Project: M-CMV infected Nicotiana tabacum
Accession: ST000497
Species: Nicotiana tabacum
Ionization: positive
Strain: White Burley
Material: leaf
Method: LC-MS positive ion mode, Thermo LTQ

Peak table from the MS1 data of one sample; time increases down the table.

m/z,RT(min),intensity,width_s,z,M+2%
891.5,6.24,2.0e4,11,-,-
193.0,6.24,1.8e4,8,-,-
946.6,6.24,1.7e4,4,1,-
707.5,6.24,1.7e4,9,-,-
758.4,6.24,1.4e4,5,-,-
894.7,6.24,1.4e4,5,-,-
702.6,6.25,5.0e4,10,1,-
823.7,6.25,2.7e4,11,-,-
747.8,6.25,1.9e4,4,-,-
670.3,6.25,1.8e4,7,-,-
895.1,6.25,1.5e4,8,-,-
749.0,6.25,1.4e4,5,-,-
773.8,6.25,7.1e4,5,1,25
663.4,6.25,4.9e4,6,-,-
764.5,6.25,4.5e4,3,1,-
898.8,6.25,2.1e4,5,-,-
665.6,6.25,2.0e4,9,-,-
836.6,6.25,2.0e4,6,-,-
192.2,6.25,1.9e4,8,-,-
632.6,6.25,1.9e4,4,-,-
370.5,6.25,1.7e4,9,-,-
918.4,6.25,1.6e4,4,-,-
680.7,6.26,4.0e4,6,-,-
930.6,6.26,4.0e4,10,-,-
852.8,6.26,3.8e4,9,-,-
784.6,6.26,3.1e4,5,1,-
647.1,6.26,2.8e4,3,-,-
845.8,6.26,2.3e4,5,-,-
882.6,6.26,2.0e4,3,-,-
958.6,6.26,1.9e4,2,-,-
778.7,6.26,1.8e4,7,-,-
927.8,6.26,1.7e4,3,-,-
992.0,6.26,1.6e4,4,-,-
653.9,6.26,1.6e4,5,-,-
893.6,6.26,1.6e4,8,-,-
985.3,6.26,1.5e4,3,1,-
921.7,6.26,1.4e4,5,-,-
949.2,6.26,1.4e4,6,-,-
941.7,6.26,1.3e4,9,-,-
687.6,6.26,1.3e4,5,-,-
367.4,6.27,5.2e4,7,1,-
767.7,6.27,4.8e4,5,-,-
647.8,6.27,3.4e4,7,1,-
662.6,6.27,2.8e4,9,-,-
861.7,6.27,2.3e4,12,-,-
900.9,6.27,1.9e4,10,-,-
600.7,6.27,1.9e4,4,-,-
679.6,6.27,1.8e4,6,-,-
776.5,6.27,1.7e4,8,-,-
659.9,6.27,1.6e4,2,-,-
681.0,6.28,7.7e4,5,-,-
369.5,6.28,5.5e4,9,-,-
839.5,6.28,2.4e4,2,-,-
937.4,6.28,2.3e4,4,-,-
638.6,6.28,2.2e4,4,-,-
959.8,6.28,1.9e4,2,-,-
670.7,6.28,1.8e4,3,-,-
872.6,6.28,1.8e4,2,-,-
956.7,6.28,1.7e4,2,-,-
468.2,6.28,1.5e4,2,-,-
332.2,6.28,1.5e4,10,-,-
855.2,6.29,3.4e4,2,-,-
840.5,6.29,2.9e4,8,-,-
766.2,6.29,2.7e4,2,-,-
538.4,6.29,2.5e4,3,1,-
637.7,6.29,2.2e4,5,-,-
141.0,6.29,2.1e4,5,-,-
948.5,6.29,1.8e4,3,-,-
907.3,6.29,1.7e4,2,-,-
643.5,6.29,1.4e4,3,-,-
903.6,6.29,5.3e4,4,-,-
385.6,6.29,1.5e4,2,-,-
738.4,6.29,1.5e4,5,1,-
878.2,6.30,2.3e4,2,-,-
601.2,6.31,3.0e4,3,1,-
616.0,6.31,2.8e4,4,1,-
618.0,6.31,2.1e4,2,-,-
599.3,6.31,1.4e4,3,-,-
219.0,6.32,1.6e4,12,-,-
207.1,6.32,1.5e4,17,-,-
105.1,6.32,5.3e4,13,-,-
200.9,6.33,5.2e4,17,-,-
139.1,6.33,2.6e4,7,-,-
94.2,6.34,2.6e4,18,-,-
303.5,6.34,2.4e4,6,-,-
204.1,6.35,5.5e4,28,-,-
295.1,6.36,4.0e4,6,-,-
200.1,6.36,3.2e4,40,-,-
220.0,6.36,1.8e4,18,-,-
82.9,6.37,2.6e4,24,-,-
98.9,6.37,2.3e4,24,-,-
288.1,6.37,1.5e4,31,-,-
286.3,6.37,1.4e4,12,-,-
295.9,6.38,4.3e4,19,-,-
203.1,6.38,3.6e4,19,-,-
287.0,6.38,2.8e4,39,-,-
179.3,6.40,2.2e4,11,-,-
232.0,6.40,1.7e4,14,-,-
195.2,6.41,7.7e4,19,-,-
294.2,6.41,1.5e4,20,-,-
303.4,6.43,2.2e4,3,-,-
286.4,6.45,1.8e4,4,-,-
92.0,6.46,2.7e4,35,-,-
212.1,6.46,2.2e4,40,-,-
115.2,6.46,4.0e4,7,-,-
212.9,6.46,3.6e4,7,-,-
233.1,6.46,1.7e4,15,-,-
214.1,6.46,1.3e4,13,-,-
202.0,6.49,3.4e4,35,-,-
194.0,6.49,2.8e4,27,-,-
310.0,6.53,1.6e4,16,-,-
165.0,6.57,3.0e4,39,-,-
209.2,6.58,1.8e4,18,-,-
286.4,6.65,1.8e4,5,-,-
209.9,6.67,5.2e4,32,-,-
95.2,6.74,1.8e4,7,-,-
303.5,6.74,1.5e4,5,-,-
295.4,6.82,4.0e4,5,-,-
295.0,6.86,1.7e4,7,-,-
303.5,7.36,1.6e4,3,-,-
